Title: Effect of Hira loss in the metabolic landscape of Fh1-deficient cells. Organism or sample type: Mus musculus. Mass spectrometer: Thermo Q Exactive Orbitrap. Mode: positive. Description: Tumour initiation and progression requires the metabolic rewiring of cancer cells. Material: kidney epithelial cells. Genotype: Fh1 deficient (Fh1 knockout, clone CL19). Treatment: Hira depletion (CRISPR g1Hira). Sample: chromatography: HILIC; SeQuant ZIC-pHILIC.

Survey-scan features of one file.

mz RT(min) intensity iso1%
428.275 2.42 2.4e6 24
285.180 2.42 9.5e5 17
297.159 2.42 4.7e5 -
272.258 2.42 4.5e5 -
218.211 2.42 4.1e5 -
289.139 2.42 2.5e5 -
228.196 2.42 2.4e5 -
191.093 2.42 2.1e5 -
249.134 2.42 2.0e5 -
130.086 2.44 1.1e6 -
86.096 2.44 9.8e5 -
332.185 2.44 4.4e5 -
388.254 2.44 3.0e5 -
294.133 2.44 2.3e5 -
256.175 2.44 2.0e5 -
223.169 2.44 2.0e5 -
156.138 2.46 4.0e5 -
358.233 2.46 2.9e5 -
482.405 2.46 2.3e5 -
257.164 2.46 2.0e5 -
356.279 2.48 2.0e5 -
207.124 2.50 1.7e6 -
215.070 2.50 1.5e6 13
384.221 2.50 5.3e5 -
316.175 2.50 4.9e5 -
286.201 2.50 4.6e5 -
271.165 2.50 3.8e5 -
239.148 2.50 3.5e5 -
331.201 2.50 3.2e5 -
243.149 2.50 2.9e5 -
399.358 2.50 2.5e5 -
338.160 2.50 2.5e5 -
421.233 2.50 2.4e5 -
675.542 2.50 2.4e5 48
271.151 2.50 2.0e5 -
414.259 2.52 8.6e5 -
128.107 2.52 2.4e5 -
703.574 2.54 1.7e6 46
536.165 2.54 1.6e6 45
284.197 2.54 1.1e6 -
288.144 2.54 9.8e5 -
610.183 2.54 9.2e5 59
123.092 2.54 8.7e5 -
336.180 2.54 7.6e5 22
195.123 2.54 7.3e5 -
151.123 2.54 7.3e5 -
193.134 2.54 5.2e5 -
684.202 2.54 5.1e5 60
388.196 2.54 4.7e5 -
701.558 2.54 4.3e5 41
400.342 2.54 3.9e5 -
270.181 2.54 3.4e5 -
302.138 2.54 3.4e5 -
300.201 2.54 3.3e5 -
272.149 2.54 3.1e5 -
758.220 2.54 2.9e5 -
302.159 2.54 2.8e5 -
370.186 2.54 2.7e5 -
205.108 2.54 2.5e5 -
208.108 2.54 2.2e5 -
524.371 2.56 1.9e6 25
522.355 2.56 1.8e6 -
151.096 2.56 1.7e6 -
244.190 2.56 1.4e6 -
302.305 2.56 1.3e6 -
371.326 2.56 1.2e6 -
313.175 2.56 1.1e6 -
438.297 2.56 1.1e6 -
494.323 2.56 1.0e6 -
231.170 2.56 7.8e5 -
401.247 2.56 7.6e5 -
214.253 2.56 7.6e5 -
190.097 2.56 6.3e5 -
230.140 2.56 6.0e5 -
240.170 2.56 5.9e5 -
256.165 2.56 5.7e5 -
254.150 2.56 5.1e5 -
344.227 2.56 3.9e5 -
151.087 2.56 3.4e5 -
242.284 2.56 3.1e5 -
155.118 2.56 2.6e5 -
230.248 2.56 2.4e5 -
172.133 2.56 2.1e5 -
232.118 2.58 2.0e6 -
396.168 2.58 1.7e6 -
226.180 2.58 1.4e6 -
244.133 2.58 1.3e6 -
265.166 2.58 1.2e6 -
231.124 2.58 1.2e6 -
237.123 2.58 1.2e6 -
188.093 2.58 1.2e6 -
226.107 2.58 9.6e5 -
170.117 2.58 9.0e5 -
213.113 2.58 8.6e5 -
244.118 2.58 8.1e5 -
127.087 2.58 7.9e5 -
210.112 2.58 6.5e5 -
314.180 2.58 6.4e5 -
196.097 2.58 6.4e5 -
198.112 2.58 6.1e5 -
242.138 2.58 5.9e5 -
136.062 2.58 5.1e5 -
183.102 2.58 5.0e5 -
295.165 2.58 5.0e5 -
154.086 2.58 5.0e5 -
209.128 2.58 4.9e5 -
392.191 2.58 4.8e5 -
261.121 2.58 4.8e5 -
246.133 2.58 4.6e5 -
316.284 2.58 4.4e5 -
224.128 2.58 4.4e5 -
100.076 2.58 4.3e5 -
167.081 2.58 4.2e5 -
180.102 2.58 4.0e5 -
110.060 2.58 3.6e5 -
241.203 2.58 3.5e5 -
152.107 2.58 3.4e5 -
211.108 2.58 3.4e5 -
195.113 2.58 3.4e5 -
156.102 2.58 3.3e5 -
208.097 2.58 3.2e5 -
260.149 2.58 3.2e5 -
153.102 2.58 3.2e5 -
164.071 2.58 3.2e5 -
320.170 2.58 3.1e5 -
299.160 2.58 3.1e5 -
111.092 2.58 3.0e5 -
212.128 2.58 2.9e5 -
110.071 2.58 2.8e5 -
308.196 2.58 2.7e5 -
139.087 2.58 2.5e5 -
197.128 2.58 2.5e5 -
290.160 2.58 2.5e5 -
181.097 2.58 2.5e5 -
243.134 2.58 2.4e5 -
264.159 2.58 2.1e5 -
167.093 2.60 1.8e6 -
113.071 2.60 1.6e6 -
406.202 2.60 1.2e6 30
86.060 2.60 1.0e6 -
161.092 2.60 8.2e5 -
157.097 2.60 7.0e5 -
284.294 2.60 7.0e5 -
169.097 2.60 5.8e5 -
304.285 2.60 5.8e5 -
112.076 2.60 5.7e5 -
506.205 2.60 5.2e5 -
140.082 2.60 5.1e5 -
172.097 2.60 4.5e5 -
476.357 2.60 4.2e5 -
144.066 2.60 4.0e5 -
272.185 2.60 3.9e5 -
509.184 2.60 3.6e5 -
168.102 2.60 3.1e5 -
140.071 2.60 2.4e5 -
139.050 2.62 1.8e6 -
121.040 2.62 1.5e6 -
430.389 2.62 1.5e6 36
196.064 2.62 1.4e6 -
150.055 2.62 1.4e6 -
100.112 2.62 6.0e5 -
158.081 2.62 5.6e5 -
168.113 2.62 5.2e5 -
428.373 2.62 4.0e5 -
128.082 2.62 2.7e5 -
318.154 2.62 2.2e5 -
271.074 2.64 2.4e6 -
254.160 2.64 1.4e6 -
138.055 2.64 8.4e5 -
142.086 2.64 6.9e5 -
280.121 2.64 4.4e5 -
261.159 2.64 3.7e5 -
266.159 2.64 3.4e5 -
124.039 2.64 3.3e5 -
99.055 2.64 3.0e5 -
185.092 2.64 3.0e5 -
284.331 2.64 2.7e5 -
176.092 2.64 2.7e5 -
288.225 2.64 2.5e5 -
74.097 2.66 2.0e6 -
347.140 2.66 1.4e6 -
146.980 2.66 1.3e6 -
171.078 2.66 9.8e5 -
188.176 2.66 9.3e5 -
124.076 2.66 8.6e5 -
196.077 2.66 8.5e5 -
157.170 2.66 7.1e5 -
198.124 2.66 4.8e5 -
274.055 2.66 4.6e5 -
266.138 2.66 4.4e5 -
318.279 2.66 3.2e5 -
195.081 2.66 3.1e5 -
224.185 2.66 2.7e5 -
149.071 2.66 2.5e5 -
76.074 2.66 2.3e5 -
402.357 2.68 1.1e6 33
656.251 2.68 5.3e5 -
98.984 2.70 3.8e5 -
126.103 2.71 3.2e5 -
212.111 2.71 2.9e5 -
91.053 2.73 3.1e5 -
109.076 2.73 2.8e5 -
212.105 2.75 1.4e6 -
219.097 2.75 9.9e5 -
323.174 2.75 5.3e5 -
88.076 2.77 1.8e6 -
128.071 2.77 4.1e5 -
146.165 2.77 4.0e5 -
376.059 2.77 2.5e5 -
155.081 2.77 2.0e5 -
136.087 2.79 3.3e5 -
79.021 2.81 2.0e6 -
309.326 2.81 6.5e5 -
208.118 2.81 4.4e5 -
212.077 2.81 2.8e5 -
151.061 2.81 2.6e5 -
283.103 2.81 2.1e5 -
74.060 2.83 5.4e5 -
98.071 2.83 2.8e5 -
262.103 2.83 2.4e5 -
142.097 2.83 2.1e5 -
304.285 2.87 2.6e5 -
258.074 2.87 2.4e5 -
117.066 2.87 2.3e5 -
323.181 2.87 2.2e5 -
249.123 2.87 2.1e5 -
228.195 2.87 2.1e5 -
184.097 2.89 5.9e5 -
120.066 2.89 4.9e5 -
221.116 2.89 3.5e5 -
90.055 2.89 3.2e5 -
265.175 2.89 3.1e5 -
461.210 2.89 3.0e5 -
453.187 2.91 1.5e6 21
202.107 2.91 1.4e6 -
134.027 2.91 1.0e6 -
111.117 2.91 4.2e5 -
324.091 2.91 4.1e5 -
246.114 2.91 3.6e5 -
98.023 2.91 2.4e5 -
175.108 2.91 2.3e5 -
405.199 2.93 6.5e5 -
236.073 2.93 3.4e5 -
275.103 2.95 3.0e5 -
257.113 2.95 2.1e5 -
141.113 2.97 5.9e5 -
79.021 2.99 2.0e6 -
268.104 2.99 1.3e6 15
251.077 2.99 5.5e5 -
479.191 2.99 5.3e5 -
372.065 3.01 6.9e5 -
374.062 3.01 6.8e5 -
132.065 3.01 4.0e5 -
137.046 3.01 2.9e5 -
255.144 3.01 2.5e5 -
182.056 3.03 4.2e5 -
164.092 3.03 2.3e5 -
469.195 3.05 2.1e5 -
315.158 3.06 1.6e6 12
409.174 3.06 6.4e5 -
188.958 3.06 5.4e5 -
144.065 3.06 4.3e5 -
332.999 3.06 4.0e5 -
258.108 3.06 3.8e5 -
112.050 3.06 3.1e5 -
205.118 3.06 2.3e5 -
281.295 3.08 1.0e6 -
98.984 3.08 4.0e5 -
182.102 3.08 2.3e5 -
223.096 3.08 2.0e5 -
90.091 3.10 1.7e6 -
146.081 3.10 1.0e6 -
138.066 3.10 4.6e5 -
192.086 3.10 2.6e5 -
171.076 3.12 1.1e6 -
252.997 3.12 6.6e5 -
126.066 3.12 3.2e5 -
210.123 3.14 4.0e5 -
210.125 3.14 3.2e5 -
215.139 3.16 6.9e5 -
288.110 3.16 3.4e5 -
96.044 3.16 2.4e5 -
246.145 3.18 2.5e5 -
132.102 3.20 1.8e6 -
106.086 3.20 2.5e5 -
302.305 3.20 2.1e5 -
271.274 3.20 2.1e5 -
230.248 3.22 1.8e6 12
115.063 3.22 1.4e6 -
114.061 3.22 4.5e5 -
114.055 3.22 4.2e5 -
115.086 3.22 4.1e5 -
320.294 3.22 3.0e5 -
241.154 3.24 1.5e6 -
98.984 3.24 3.8e5 -
275.258 3.24 2.2e5 -
307.143 3.26 4.2e5 -
132.065 3.26 3.5e5 -
440.066 3.26 2.2e5 -
90.091 3.28 1.8e6 -
136.048 3.28 3.9e5 -
86.071 3.28 2.5e5 -
496.276 3.30 4.7e5 -
229.154 3.30 4.3e5 -
242.158 3.30 2.3e5 -
149.117 3.30 2.1e5 -
158.118 3.32 8.8e5 -
190.957 3.32 5.7e5 -
114.061 3.32 3.9e5 -
146.117 3.32 3.3e5 -
217.118 3.32 2.3e5 -
148.060 3.32 2.2e5 -
123.092 3.32 2.1e5 -
140.071 3.32 2.0e5 -
141.066 3.34 1.9e6 -
166.073 3.34 7.4e5 -
130.159 3.34 2.0e5 -
177.055 3.36 3.9e5 -
429.278 3.36 3.4e5 -
300.289 3.37 2.4e5 -
137.046 3.37 2.2e5 -
482.405 3.37 2.0e5 -
103.054 3.39 1.5e6 -
189.073 3.39 3.8e5 -
294.154 3.39 3.3e5 -
98.984 3.41 3.7e5 -
215.102 3.41 3.7e5 -
212.117 3.41 2.6e5 -
122.081 3.41 2.1e5 -
237.087 3.43 3.9e5 -
759.570 3.43 3.4e5 -
788.612 3.43 2.8e5 -
249.185 3.43 2.7e5 -
385.196 3.43 2.5e5 -
166.142 3.43 2.3e5 -
578.273 3.43 2.2e5 -
107.049 3.45 9.8e5 -
494.083 3.45 7.0e5 -
396.168 3.45 6.2e5 -
253.263 3.45 5.8e5 -
505.221 3.45 5.6e5 -
786.598 3.45 5.2e5 -
761.586 3.45 5.2e5 -
91.054 3.45 3.4e5 -
478.254 3.45 3.0e5 -
331.164 3.45 3.0e5 -
332.169 3.45 2.6e5 -
220.182 3.45 2.4e5 -
161.107 3.45 2.3e5 -
131.049 3.47 1.8e6 -
492.086 3.47 7.0e5 -
422.184 3.47 6.4e5 -
77.038 3.47 5.1e5 -
506.205 3.47 4.9e5 -
336.147 3.47 4.7e5 -
280.121 3.47 4.2e5 -
148.075 3.47 4.1e5 -
196.080 3.47 4.0e5 -
212.077 3.47 4.0e5 -
421.199 3.47 3.9e5 -
410.182 3.47 3.0e5 -
79.021 3.49 2.1e6 -
144.081 3.49 2.0e6 -
167.083 3.49 1.6e6 -
424.186 3.49 7.2e5 -
203.103 3.49 6.1e5 -
121.078 3.49 5.9e5 -
339.621 3.49 5.6e5 -
252.125 3.49 4.5e5 -
270.148 3.49 4.5e5 -
425.178 3.49 3.6e5 -
730.536 3.49 3.2e5 -
556.362 3.49 2.6e5 -
187.096 3.49 2.5e5 -
784.581 3.49 2.5e5 -
119.073 3.49 2.4e5 -
166.080 3.51 1.9e6 -
212.087 3.51 1.5e6 -
404.217 3.51 8.2e5 44
265.139 3.51 6.1e5 -
235.080 3.51 5.7e5 -
193.095 3.51 4.9e5 -
438.178 3.51 4.5e5 -
166.073 3.51 4.0e5 -
140.011 3.51 3.3e5 -
250.051 3.53 1.6e6 -
446.218 3.53 6.8e5 -
436.198 3.53 3.1e5 -
112.076 3.53 2.7e5 -
686.200 3.53 2.5e5 -
356.154 3.55 8.3e5 -
298.167 3.55 7.5e5 -
280.144 3.55 3.7e5 -
326.197 3.55 3.1e5 -
281.140 3.57 1.7e6 -
308.196 3.57 2.8e5 -
258.081 3.57 2.7e5 -
355.157 3.57 2.1e5 -
656.251 3.59 6.9e5 29
137.081 3.59 5.6e5 -
